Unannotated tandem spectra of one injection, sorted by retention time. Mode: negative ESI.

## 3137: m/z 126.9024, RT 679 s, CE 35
-----
m/z 51.9300: 1
m/z 63.0165: 1
m/z 63.8831: 1
m/z 63.8937: 2
m/z 63.9559: 2
m/z 76.9298: 1
m/z 86.8958: 2
m/z 118.8359: 2
m/z 122.0405: 2
m/z 126.9024: 100
-----

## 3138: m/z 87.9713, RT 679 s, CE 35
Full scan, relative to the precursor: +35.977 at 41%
-----
m/z 53.7381: 76
m/z 62.1445: 80
m/z 63.4585: 86
m/z 70.9447: 100
m/z 74.7735: 75
-----

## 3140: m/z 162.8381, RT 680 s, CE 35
-----
m/z 59.0126: 3
m/z 121.0505: 1
m/z 162.8382: 100
-----

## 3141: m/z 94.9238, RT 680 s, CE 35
-----
m/z 76.9688: 100
m/z 94.9238: 19
-----

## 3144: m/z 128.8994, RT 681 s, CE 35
-----
m/z 128.8910: 100
-----

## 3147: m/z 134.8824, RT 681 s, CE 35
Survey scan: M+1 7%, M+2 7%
-----
m/z 59.0127: 1
m/z 72.9920: 1
m/z 75.0076: 8
m/z 89.0230: 1
m/z 99.9246: 1
m/z 134.8825: 100
-----

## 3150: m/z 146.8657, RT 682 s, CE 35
-----
m/z 146.8657: 100
m/z 147.0188: 1
m/z 147.0668: 1
-----

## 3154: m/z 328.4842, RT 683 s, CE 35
-----
m/z 70.9448: 100
m/z 74.0141: 34
m/z 87.9715: 57
m/z 94.9165: 33
m/z 140.9739: 32
m/z 149.1496: 34
m/z 222.2245: 78
m/z 300.2731: 33
-----

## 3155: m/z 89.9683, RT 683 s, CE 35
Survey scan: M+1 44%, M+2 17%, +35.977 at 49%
-----
m/z 50.7173: 96
m/z 54.8979: 91
m/z 59.1896: 88
m/z 60.7266: 100
m/z 79.5072: 99
m/z 84.4662: 86
-----

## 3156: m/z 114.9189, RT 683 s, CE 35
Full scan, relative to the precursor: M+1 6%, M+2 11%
-----
m/z 59.0126: 1
m/z 62.0139: 1
m/z 66.9630: 1
m/z 71.0126: 18
m/z 71.0490: 1
m/z 73.1050: 1
m/z 110.0055: 1
m/z 112.9219: 1
m/z 114.9192: 100
-----

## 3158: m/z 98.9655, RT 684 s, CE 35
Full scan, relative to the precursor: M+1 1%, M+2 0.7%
-----
m/z 60.9917: 85
m/z 63.0553: 100
m/z 69.9243: 84
m/z 73.9212: 90
m/z 73.9407: 79
-----

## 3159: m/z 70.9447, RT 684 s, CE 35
-----
m/z 53.6487: 9
m/z 57.3535: 8
m/z 57.7889: 8
m/z 59.5203: 8
m/z 62.5677: 9
m/z 63.2091: 8
m/z 67.8585: 7
m/z 70.9448: 100
-----

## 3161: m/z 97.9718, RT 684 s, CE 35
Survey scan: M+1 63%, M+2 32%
-----
m/z 50.6236: 66
m/z 56.2627: 66
m/z 57.5730: 66
m/z 63.9059: 67
m/z 64.7166: 71
m/z 66.7696: 81
m/z 69.5102: 76
m/z 71.4733: 76
m/z 76.1998: 66
m/z 97.9705: 100
-----

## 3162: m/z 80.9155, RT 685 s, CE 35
-----
m/z 80.9155: 100
m/z 80.9639: 3
m/z 81.0445: 2
-----

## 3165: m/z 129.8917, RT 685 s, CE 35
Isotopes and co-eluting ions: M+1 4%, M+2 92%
-----
m/z 129.8918: 100
m/z 130.0400: 1
-----

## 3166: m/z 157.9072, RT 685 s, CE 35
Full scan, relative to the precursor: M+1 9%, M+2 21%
-----
m/z 61.9871: 100
m/z 157.9073: 72
-----

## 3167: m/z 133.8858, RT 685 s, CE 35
-----
m/z 133.8860: 100
m/z 134.0349: 1
-----

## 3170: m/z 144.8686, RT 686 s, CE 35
-----
m/z 72.9418: 2
m/z 74.9389: 1
m/z 83.0488: 2
m/z 101.0595: 2
m/z 118.0396: 1
m/z 144.8686: 100
-----

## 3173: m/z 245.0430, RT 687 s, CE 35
-----
m/z 58.9492: 4
m/z 78.9578: 58
m/z 96.9683: 4
m/z 128.8913: 4
m/z 130.8878: 5
m/z 132.8854: 16
m/z 148.8630: 8
m/z 152.9949: 89
m/z 171.0057: 37
m/z 245.0431: 100
-----

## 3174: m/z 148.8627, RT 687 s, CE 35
-----
m/z 57.9859: 1
m/z 59.0126: 1
m/z 77.9882: 1
m/z 103.9482: 1
m/z 148.8627: 100
-----

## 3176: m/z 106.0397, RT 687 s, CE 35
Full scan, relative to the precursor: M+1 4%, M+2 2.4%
-----
m/z 58.9556: 1
m/z 59.9953: 3
m/z 64.0180: 10
m/z 65.0132: 17
m/z 106.0398: 100
-----

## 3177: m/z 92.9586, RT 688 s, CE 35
-----
m/z 65.0132: 16
m/z 67.0540: 8
m/z 69.9773: 6
m/z 79.9155: 7
m/z 85.0937: 7
m/z 92.9586: 100
-----

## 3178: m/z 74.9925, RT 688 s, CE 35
-----
m/z 62.9969: 1
m/z 70.0673: 1
m/z 74.9925: 100
-----

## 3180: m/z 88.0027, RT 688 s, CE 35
-----
m/z 62.0576: 11
m/z 70.9448: 13
m/z 85.0697: 9
m/z 88.0027: 100
-----

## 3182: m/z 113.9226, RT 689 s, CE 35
-----
m/z 54.3535: 1
m/z 67.4256: 2
m/z 70.2136: 2
m/z 86.1180: 2
m/z 105.1564: 1
m/z 112.2207: 2
m/z 113.9227: 100
-----

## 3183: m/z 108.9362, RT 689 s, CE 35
-----
m/z 50.0023: 12
m/z 58.0577: 13
m/z 66.0260: 11
m/z 67.0289: 100
m/z 68.0128: 21
m/z 72.9419: 23
m/z 82.0286: 35
m/z 88.9766: 15
m/z 92.0778: 12
m/z 108.9363: 88
-----

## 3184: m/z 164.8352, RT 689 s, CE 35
-----
m/z 59.0125: 1
m/z 75.0075: 5
m/z 77.0383: 1
m/z 121.0284: 19
m/z 129.0181: 1
m/z 147.0286: 1
m/z 149.0084: 1
m/z 164.8354: 100
-----

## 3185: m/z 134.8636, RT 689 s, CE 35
-----
m/z 72.9919: 1
m/z 75.0075: 9
m/z 89.0231: 1
m/z 99.9246: 1
m/z 134.8644: 100
-----

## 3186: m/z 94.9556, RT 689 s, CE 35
-----
m/z 76.9688: 100
m/z 94.9560: 2
-----

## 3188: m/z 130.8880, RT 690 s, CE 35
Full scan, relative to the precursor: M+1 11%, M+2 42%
-----
m/z 130.8881: 100
-----

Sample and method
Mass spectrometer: Q Exactive
Setting: Puget Sound seawater, 8 m depth, summer
Dose: 90 nM
Time: 48 hours
Treatment: 13C7,15N-labelled homarine
Latitude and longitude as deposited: 48.15 N, 123.01 W
Method: HILIC negative mode DDA
Material: marine particulate matter on filter
Study: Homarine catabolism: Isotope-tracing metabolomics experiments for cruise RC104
